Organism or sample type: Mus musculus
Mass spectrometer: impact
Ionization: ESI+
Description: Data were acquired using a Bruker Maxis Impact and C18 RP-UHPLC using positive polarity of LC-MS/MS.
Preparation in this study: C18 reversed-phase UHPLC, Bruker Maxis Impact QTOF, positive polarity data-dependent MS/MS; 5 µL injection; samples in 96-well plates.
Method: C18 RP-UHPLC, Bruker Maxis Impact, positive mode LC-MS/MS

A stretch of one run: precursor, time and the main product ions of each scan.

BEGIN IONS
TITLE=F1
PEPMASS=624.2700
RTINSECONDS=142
136.075 4
274.140 6
393.971 2
415.973 1
455.987 2
475.995 2
477.988 4
540.007 11
558.016 3
622.029 100
END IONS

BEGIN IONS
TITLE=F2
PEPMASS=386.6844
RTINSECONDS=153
136.075 97
137.079 19
157.095 11
165.054 25
182.080 12
185.094 11
209.102 11
227.113 100
244.140 60
379.208 30
END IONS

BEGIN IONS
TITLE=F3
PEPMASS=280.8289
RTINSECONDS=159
92.049 17
108.044 78
124.086 100
125.087 11
156.010 55
186.033 24
204.043 75
205.048 8
213.113 20
279.091 15
END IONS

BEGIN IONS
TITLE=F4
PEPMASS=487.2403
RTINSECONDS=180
120.079 8
129.101 19
136.074 100
137.078 11
147.042 10
181.096 13
226.117 15
292.128 12
390.163 12
407.193 12
END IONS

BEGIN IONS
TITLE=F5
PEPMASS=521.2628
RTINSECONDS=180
86.096 11
110.071 24
129.100 11
136.072 10
156.075 38
187.103 10
187.142 100
215.137 18
217.080 14
512.244 10
END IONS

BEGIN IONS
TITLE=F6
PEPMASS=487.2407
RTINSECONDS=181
119.048 10
129.101 19
136.074 100
137.078 10
147.042 11
181.096 14
226.116 10
240.133 8
292.128 11
390.163 9
END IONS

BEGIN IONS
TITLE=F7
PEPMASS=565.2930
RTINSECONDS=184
114.090 6
129.101 6
159.111 100
160.114 11
187.105 21
247.131 7
338.181 11
415.222 11
437.246 6
455.215 6
END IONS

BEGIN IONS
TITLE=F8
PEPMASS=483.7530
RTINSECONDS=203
84.080 15
110.069 10
120.079 27
129.101 100
130.104 9
216.132 12
226.154 19
231.123 10
310.173 8
407.226 10
END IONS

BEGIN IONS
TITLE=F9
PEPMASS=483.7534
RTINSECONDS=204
84.079 14
110.068 9
120.079 14
129.100 100
136.074 8
216.131 10
226.153 18
231.121 8
310.173 10
407.227 9
END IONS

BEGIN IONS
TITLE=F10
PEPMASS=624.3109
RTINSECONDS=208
393.967 2
413.970 1
415.967 2
455.984 2
475.989 2
477.984 4
540.001 11
540.999 1
558.012 3
622.023 100
END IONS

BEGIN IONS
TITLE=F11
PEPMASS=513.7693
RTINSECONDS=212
136.074 100
155.080 34
156.075 64
183.147 22
217.131 45
235.141 25
337.221 31
365.216 17
366.211 19
423.232 20
END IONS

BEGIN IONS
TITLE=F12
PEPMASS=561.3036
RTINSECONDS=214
86.095 14
129.099 8
131.116 16
136.074 8
146.058 16
159.088 16
188.069 100
189.071 20
205.095 28
242.148 16
END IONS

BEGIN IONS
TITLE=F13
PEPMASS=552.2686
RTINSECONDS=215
136.074 100
165.053 16
182.079 17
183.147 25
211.141 13
268.164 14
293.112 18
299.135 57
300.139 16
327.132 29
END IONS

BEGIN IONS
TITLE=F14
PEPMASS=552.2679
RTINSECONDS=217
136.074 100
165.053 11
182.079 18
183.147 25
211.142 13
268.162 14
292.126 12
293.113 12
299.136 50
327.131 24
END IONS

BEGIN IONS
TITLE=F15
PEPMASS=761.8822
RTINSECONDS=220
169.132 32
197.127 34
227.100 32
326.167 41
344.177 100
345.181 24
588.297 36
589.300 22
758.893 29
759.400 30
END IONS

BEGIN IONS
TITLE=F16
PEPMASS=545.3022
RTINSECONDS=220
159.090 100
160.093 12
170.058 37
187.085 17
200.137 9
204.111 34
215.115 10
287.147 9
298.115 25
315.142 38
END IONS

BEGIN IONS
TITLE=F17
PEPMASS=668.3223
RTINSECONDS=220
120.079 9
136.073 17
199.106 24
227.100 48
228.104 6
243.131 17
261.141 9
283.141 18
358.194 100
359.196 17
END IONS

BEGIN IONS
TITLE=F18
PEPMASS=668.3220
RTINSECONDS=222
120.079 15
136.073 22
199.105 33
227.100 46
228.100 9
243.133 21
261.142 8
283.143 17
358.193 100
359.197 15
END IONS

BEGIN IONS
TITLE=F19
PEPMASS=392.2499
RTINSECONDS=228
86.095 15
87.098 2
103.053 3
120.079 100
121.082 7
132.098 3
233.162 28
234.165 3
245.183 7
261.156 2
END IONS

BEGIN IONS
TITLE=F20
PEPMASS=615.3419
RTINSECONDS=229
86.093 14
120.079 19
129.100 23
136.073 12
159.089 100
183.146 18
200.136 17
211.141 11
217.132 11
357.152 10
END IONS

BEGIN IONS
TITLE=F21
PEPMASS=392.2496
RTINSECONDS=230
86.095 18
103.051 2
120.078 100
121.081 8
132.099 2
233.162 13
234.164 2
245.182 4
261.155 1
END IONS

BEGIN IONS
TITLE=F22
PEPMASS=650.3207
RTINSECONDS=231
86.094 17
120.078 17
129.098 16
159.089 100
170.059 13
204.111 27
276.131 17
277.117 22
298.114 17
315.143 38
END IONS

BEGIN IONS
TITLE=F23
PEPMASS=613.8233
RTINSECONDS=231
136.074 29
156.075 41
173.126 90
201.120 100
217.131 29
300.188 35
337.217 37
365.212 26
520.280 91
521.283 40
END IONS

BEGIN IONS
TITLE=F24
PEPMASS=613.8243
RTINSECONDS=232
155.079 19
156.074 40
173.126 81
201.121 100
217.131 18
300.186 24
365.213 25
366.208 20
423.229 22
520.281 67
END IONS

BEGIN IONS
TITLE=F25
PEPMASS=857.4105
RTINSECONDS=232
120.077 18
205.114 17
226.116 20
296.159 16
323.168 18
395.227 15
430.227 20
527.275 100
528.275 29
580.750 18
END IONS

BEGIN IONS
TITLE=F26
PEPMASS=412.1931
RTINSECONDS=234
86.095 6
120.078 100
121.082 9
129.104 6
130.061 9
159.089 23
309.126 8
326.164 7
344.168 6
361.195 11
END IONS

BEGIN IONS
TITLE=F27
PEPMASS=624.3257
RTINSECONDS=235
393.965 2
413.971 1
415.968 1
455.979 2
475.987 3
477.982 4
540.000 11
558.009 4
622.021 100
END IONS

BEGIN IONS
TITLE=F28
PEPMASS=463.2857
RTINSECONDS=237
86.095 22
120.078 100
121.082 11
132.099 5
191.115 79
192.118 9
219.110 32
220.112 4
233.161 9
245.183 17
END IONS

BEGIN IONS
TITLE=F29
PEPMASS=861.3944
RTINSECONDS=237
136.072 16
185.088 19
253.116 22
299.135 46
327.129 63
350.166 100
351.171 17
426.197 20
527.277 33
528.281 14
END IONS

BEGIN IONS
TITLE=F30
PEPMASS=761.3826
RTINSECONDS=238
269.103 47
323.166 54
380.166 56
392.186 100
397.157 44
410.197 51
640.356 56
673.334 44
682.340 52
747.860 44
END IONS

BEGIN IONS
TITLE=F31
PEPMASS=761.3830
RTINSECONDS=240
159.110 48
269.102 56
295.137 53
323.168 65
380.167 56
392.187 100
397.160 50
410.197 59
485.233 51
640.360 49
END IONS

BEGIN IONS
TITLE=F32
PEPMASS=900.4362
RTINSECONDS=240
212.136 26
295.136 26
323.166 56
392.186 51
395.224 33
410.201 43
491.255 38
543.310 27
640.356 100
641.358 37
END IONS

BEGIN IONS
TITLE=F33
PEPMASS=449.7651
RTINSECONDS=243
120.078 88
126.051 27
130.047 100
147.073 87
171.145 92
195.109 44
199.140 73
217.130 61
245.123 48
342.174 65
END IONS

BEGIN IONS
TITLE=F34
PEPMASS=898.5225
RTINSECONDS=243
199.140 4
342.174 6
455.256 7
504.272 4
601.323 100
602.325 35
603.328 6
700.390 8
752.456 5
898.522 18
END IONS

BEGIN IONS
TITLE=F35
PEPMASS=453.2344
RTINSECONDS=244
120.077 89
130.046 92
147.073 91
171.146 100
195.108 47
199.139 63
217.130 64
245.123 47
342.175 48
343.177 34
END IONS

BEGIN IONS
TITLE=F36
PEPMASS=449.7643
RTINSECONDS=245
70.063 26
120.078 76
130.046 100
147.072 73
171.146 81
195.108 38
199.139 73
217.128 40
245.124 46
342.175 56
END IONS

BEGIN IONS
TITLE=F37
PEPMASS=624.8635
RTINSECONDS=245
169.129 4
197.124 3
229.150 2
393.963 2
475.982 3
477.981 4
539.994 11
558.003 4
622.015 100
623.018 16
END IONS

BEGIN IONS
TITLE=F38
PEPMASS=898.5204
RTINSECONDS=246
323.164 46
392.185 59
395.221 17
410.194 39
491.251 26
601.321 100
602.324 34
640.353 81
641.354 28
898.519 20
END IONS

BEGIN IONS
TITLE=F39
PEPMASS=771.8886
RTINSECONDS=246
130.047 31
136.073 33
147.074 50
249.155 35
256.139 45
262.098 66
284.135 41
399.161 57
545.225 100
546.229 37
END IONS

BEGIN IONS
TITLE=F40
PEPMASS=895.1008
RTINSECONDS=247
323.167 43
392.187 64
395.223 24
410.198 35
491.254 28
526.261 23
640.355 100
641.361 33
685.813 21
882.920 21
END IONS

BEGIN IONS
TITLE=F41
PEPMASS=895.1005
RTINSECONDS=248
159.109 21
295.134 23
323.166 52
392.186 67
395.220 29
410.197 42
491.253 34
526.263 30
640.355 100
641.358 32
END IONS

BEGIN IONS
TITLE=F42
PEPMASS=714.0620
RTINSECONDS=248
86.093 26
129.100 78
130.062 27
159.088 100
204.108 19
315.139 25
620.830 38
621.336 29
677.375 27
677.872 25
END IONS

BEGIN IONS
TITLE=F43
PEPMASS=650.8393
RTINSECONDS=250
136.072 55
155.079 33
212.099 63
217.131 41
235.140 50
245.125 34
337.218 100
365.212 61
430.223 92
609.330 36
END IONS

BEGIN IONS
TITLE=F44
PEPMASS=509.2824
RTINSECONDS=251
70.063 19
120.078 14
169.131 100
170.132 12
197.125 68
296.191 16
346.233 13
382.167 11
449.243 14
495.247 14
END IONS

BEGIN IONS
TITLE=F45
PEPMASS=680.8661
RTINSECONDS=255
70.064 6
110.070 9
189.083 10
217.079 17
229.151 100
230.153 13
251.147 6
316.146 7
559.224 5
672.309 6
END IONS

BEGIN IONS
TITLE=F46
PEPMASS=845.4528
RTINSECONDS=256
183.145 42
211.139 60
216.094 71
217.078 94
217.129 38
234.105 100
242.145 48
347.186 38
557.320 80
615.317 58
END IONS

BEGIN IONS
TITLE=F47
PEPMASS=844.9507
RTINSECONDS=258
183.147 43
211.141 42
216.095 72
217.078 100
217.129 49
234.105 90
242.145 45
347.188 41
557.317 65
615.322 53
END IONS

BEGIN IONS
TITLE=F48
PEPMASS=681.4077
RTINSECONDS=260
70.063 10
169.130 100
183.146 20
197.125 55
198.131 10
211.139 11
310.208 18
342.233 14
510.794 10
681.408 28
END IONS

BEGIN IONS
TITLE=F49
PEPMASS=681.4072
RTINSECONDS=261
169.130 100
170.131 8
183.145 17
197.125 79
198.129 8
211.140 23
310.206 13
342.232 14
510.793 10
681.410 26
END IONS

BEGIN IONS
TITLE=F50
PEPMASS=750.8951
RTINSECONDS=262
173.126 29
201.120 95
212.099 47
299.128 40
300.187 61
337.217 53
365.213 60
413.197 31
430.224 100
609.331 28
END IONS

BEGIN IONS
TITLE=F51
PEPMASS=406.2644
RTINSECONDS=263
86.094 28
120.078 100
121.082 13
144.062 3
146.116 27
183.148 3
211.140 4
233.159 25
234.162 3
259.196 5
END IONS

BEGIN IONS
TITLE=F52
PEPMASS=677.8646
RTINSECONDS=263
150.055 37
171.146 47
199.105 28
199.140 100
227.099 52
342.175 32
455.257 41
475.215 29
583.313 73
584.318 31
END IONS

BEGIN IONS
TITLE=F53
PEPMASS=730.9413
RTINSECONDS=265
169.130 100
197.125 81
231.166 25
510.795 26
559.320 34
559.821 23
615.861 41
616.362 31
672.403 21
730.941 54
END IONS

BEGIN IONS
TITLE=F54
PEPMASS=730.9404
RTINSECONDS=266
169.130 100
197.125 76
231.166 20
510.794 26
559.319 26
559.821 22
615.860 32
616.362 25
672.402 18
730.940 44
END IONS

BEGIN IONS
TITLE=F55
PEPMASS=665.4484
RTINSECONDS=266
183.146 60
211.140 89
212.143 12
245.182 15
324.222 18
342.233 100
343.236 21
421.274 12
455.314 9
665.448 56
END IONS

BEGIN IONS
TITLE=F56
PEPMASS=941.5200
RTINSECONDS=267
136.073 54
181.094 35
231.166 20
292.124 100
421.165 71
441.300 31
730.361 20
730.940 20
825.937 20
941.520 95
END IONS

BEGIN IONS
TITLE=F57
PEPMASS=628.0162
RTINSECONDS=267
110.069 35
183.146 100
211.140 70
245.181 30
342.233 89
343.155 50
507.284 46
565.298 48
593.294 82
594.297 33
END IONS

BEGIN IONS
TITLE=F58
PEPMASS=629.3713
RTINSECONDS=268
110.069 40
183.146 100
211.140 71
229.114 32
245.181 27
342.233 82
343.156 60
507.285 29
565.300 53
593.294 78
END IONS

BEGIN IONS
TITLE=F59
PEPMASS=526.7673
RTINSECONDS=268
120.078 100
166.083 33
169.094 15
199.104 24
217.130 43
219.145 39
227.099 48
245.124 37
247.140 27
471.217 14
END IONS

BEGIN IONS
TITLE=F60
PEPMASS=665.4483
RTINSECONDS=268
183.146 60
211.140 97
212.144 11
245.182 14
324.223 19
342.233 100
343.236 18
421.274 10
455.314 9
665.448 52
END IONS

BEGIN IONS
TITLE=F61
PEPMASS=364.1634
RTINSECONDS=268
103.052 22
120.078 100
121.080 8
262.117 5
285.123 6
317.135 7
319.097 6
326.139 44
341.149 5
349.146 7
END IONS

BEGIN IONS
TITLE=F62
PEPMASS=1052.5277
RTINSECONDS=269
227.099 29
326.165 32
471.216 17
491.242 100
492.245 29
570.283 19
735.359 74
736.362 35
806.394 23
1052.527 54
END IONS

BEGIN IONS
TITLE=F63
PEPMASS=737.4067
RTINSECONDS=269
183.146 69
189.083 16
211.140 56
217.078 39
245.182 21
316.145 13
342.233 100
343.237 21
615.319 21
615.821 16
END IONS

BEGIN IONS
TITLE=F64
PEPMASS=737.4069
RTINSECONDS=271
110.069 14
183.146 75
189.084 19
211.140 59
217.078 46
245.182 23
316.145 15
342.233 100
343.236 18
615.319 19
END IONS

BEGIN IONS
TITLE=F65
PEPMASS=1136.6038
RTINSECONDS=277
147.073 9
260.156 11
342.174 9
455.259 16
504.273 9
601.326 100
602.327 51
603.328 7
700.392 8
1032.596 12
END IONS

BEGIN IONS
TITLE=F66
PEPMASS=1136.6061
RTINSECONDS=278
147.074 11
260.156 10
342.174 11
455.259 15
504.275 7
601.325 100
602.327 32
603.331 8
700.389 8
1032.587 9
END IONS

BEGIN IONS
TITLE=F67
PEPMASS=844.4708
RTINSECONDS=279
183.146 27
187.141 100
188.143 11
211.140 38
215.135 42
245.181 11
342.233 78
343.237 21
431.207 12
844.472 12
END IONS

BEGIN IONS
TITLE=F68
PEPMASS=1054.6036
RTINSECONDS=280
136.072 29
227.171 45
258.104 27
292.125 53
421.166 37
441.300 42
518.289 30
647.328 71
648.333 29
1054.603 100
END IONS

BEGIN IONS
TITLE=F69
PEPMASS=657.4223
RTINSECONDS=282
86.095 10
159.089 100
160.092 8
199.177 22
227.169 20
272.172 38
273.172 9
300.165 26
413.247 30
414.242 10
END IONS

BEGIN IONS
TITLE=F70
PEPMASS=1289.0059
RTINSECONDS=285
227.098 39
326.166 38
455.256 12
475.215 100
476.216 22
583.314 55
584.318 19
887.952 14
1057.522 24
1058.521 15
END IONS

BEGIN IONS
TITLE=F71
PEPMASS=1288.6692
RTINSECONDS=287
227.098 35
326.166 33
431.270 17
455.249 15
475.213 100
476.217 24
583.312 46
584.321 20
638.336 14
1057.520 20
END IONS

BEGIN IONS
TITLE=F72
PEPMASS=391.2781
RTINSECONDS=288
133.099 19
135.115 24
147.113 31
159.114 41
161.129 35
173.129 19
213.160 20
337.248 24
355.258 100
356.262 18
END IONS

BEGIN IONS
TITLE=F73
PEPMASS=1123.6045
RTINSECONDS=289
260.155 8
340.157 13
342.175 9
455.257 14
601.325 100
602.327 35
638.340 10
700.389 8
1032.593 18
1033.601 9
END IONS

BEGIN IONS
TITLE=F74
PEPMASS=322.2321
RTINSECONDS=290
122.058 2
136.073 7
179.131 5
192.141 3
262.213 10
263.214 2
290.207 44
291.211 10
304.221 2
322.233 100
END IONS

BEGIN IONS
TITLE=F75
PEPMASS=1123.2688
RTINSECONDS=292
147.072 10
340.156 9
342.176 15
455.260 12
601.323 100
602.325 50
603.321 11
638.342 10
1032.589 14
1033.591 16
END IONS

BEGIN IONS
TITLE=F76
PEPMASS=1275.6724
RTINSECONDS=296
227.100 36
326.166 37
475.215 100
476.219 23
583.315 75
584.316 19
638.341 33
1032.593 23
1057.524 38
1058.527 19
END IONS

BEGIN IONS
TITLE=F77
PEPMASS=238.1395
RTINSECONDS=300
109.061 11
119.081 7
136.110 27
137.094 5
137.113 6
148.072 24
150.124 8
178.119 100
179.123 11
238.139 9
END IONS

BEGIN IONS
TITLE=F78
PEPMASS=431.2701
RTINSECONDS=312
159.112 2
161.131 2
199.145 2
227.179 2
355.258 21
356.258 6
357.262 3
411.214 5
429.222 7
431.270 100
END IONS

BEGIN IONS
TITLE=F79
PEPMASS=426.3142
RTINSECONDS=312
145.098 5
147.114 5
199.145 5
213.159 7
245.149 7
337.247 4
355.258 100
356.261 23
373.267 8
411.216 8
END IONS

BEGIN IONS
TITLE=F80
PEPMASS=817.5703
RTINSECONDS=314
245.150 3
319.236 1
337.249 4
355.258 100
356.261 28
357.265 3
373.268 50
374.271 13
375.275 2
391.279 2
END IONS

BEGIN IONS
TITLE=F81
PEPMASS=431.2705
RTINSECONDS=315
145.099 3
355.258 10
356.260 4
357.153 2
357.263 2
393.199 2
394.209 2
411.216 3
429.226 7
431.270 100
END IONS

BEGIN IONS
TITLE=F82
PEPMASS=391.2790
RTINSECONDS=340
145.098 57
147.115 17
149.130 27
199.145 26
201.160 16
215.178 24
309.254 100
310.257 20
337.247 24
355.258 49
END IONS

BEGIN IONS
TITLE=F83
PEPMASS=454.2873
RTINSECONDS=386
98.980 4
123.116 5
155.009 4
216.057 4
239.234 4
282.276 19
313.271 100
314.273 27
315.274 4
393.225 3
END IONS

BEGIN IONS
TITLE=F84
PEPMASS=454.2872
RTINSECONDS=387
95.084 2
98.981 5
109.100 3
155.004 4
173.018 2
282.276 22
283.281 4
313.269 100
314.274 24
315.277 3
END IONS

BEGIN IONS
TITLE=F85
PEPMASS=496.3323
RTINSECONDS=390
86.095 5
104.105 22
105.108 3
124.999 8
184.071 100
185.074 5
258.107 5
313.270 5
478.325 6
496.332 18
END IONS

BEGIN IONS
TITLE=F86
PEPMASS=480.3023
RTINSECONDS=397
109.099 3
121.099 4
135.114 3
155.008 4
265.248 5
308.289 17
309.294 4
339.285 100
340.288 26
341.292 3
END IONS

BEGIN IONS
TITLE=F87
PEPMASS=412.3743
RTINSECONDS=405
85.063 6
102.089 9
255.228 75
256.236 10
272.253 10
312.285 100
313.288 14
355.214 4
412.373 33
END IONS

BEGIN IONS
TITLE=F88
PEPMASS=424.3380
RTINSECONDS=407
85.027 67
144.101 31
175.145 8
295.192 5
337.208 9
424.336 100
END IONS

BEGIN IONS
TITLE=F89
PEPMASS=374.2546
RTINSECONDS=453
95.084 9
112.027 13
131.000 44
149.010 53
167.020 26
206.121 9
319.190 24
337.202 100
338.204 20
355.213 18
END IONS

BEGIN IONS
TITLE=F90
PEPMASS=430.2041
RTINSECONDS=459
311.290 6
319.190 12
337.202 100
338.204 27
339.208 5
355.211 24
356.214 6
END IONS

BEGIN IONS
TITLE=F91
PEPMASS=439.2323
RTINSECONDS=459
149.094 5
319.191 17
320.197 4
337.201 100
338.207 20
339.210 5
340.320 4
355.213 13
356.214 4
360.223 3
END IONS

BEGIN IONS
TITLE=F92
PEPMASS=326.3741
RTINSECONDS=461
186.219 31
220.886 3
326.376 100
END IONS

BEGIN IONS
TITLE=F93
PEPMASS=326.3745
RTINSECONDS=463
186.219 28
187.224 4
286.166 4
303.183 11
326.375 100
END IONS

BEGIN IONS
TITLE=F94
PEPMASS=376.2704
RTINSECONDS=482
112.028 45
121.032 14
131.000 19
149.010 24
167.018 13
223.046 21
244.145 17
339.217 100
340.222 18
357.227 25
END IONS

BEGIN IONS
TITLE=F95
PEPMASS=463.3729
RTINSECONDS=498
149.093 13
163.110 11
165.089 100
166.093 15
191.106 14
203.101 10
205.120 22
231.136 7
427.355 21
428.364 8
END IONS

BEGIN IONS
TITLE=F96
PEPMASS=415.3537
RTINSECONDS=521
97.100 3
151.073 100
152.076 13
176.080 3
191.106 19
205.123 6
END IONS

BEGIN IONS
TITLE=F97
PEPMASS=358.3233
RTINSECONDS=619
115.962 8
161.097 9
203.140 12
205.159 8
219.174 100
220.179 21
273.218 15
343.299 21
345.304 5
END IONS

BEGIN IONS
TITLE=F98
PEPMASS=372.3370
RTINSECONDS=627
177.127 5
217.157 19
233.189 100
234.193 23
END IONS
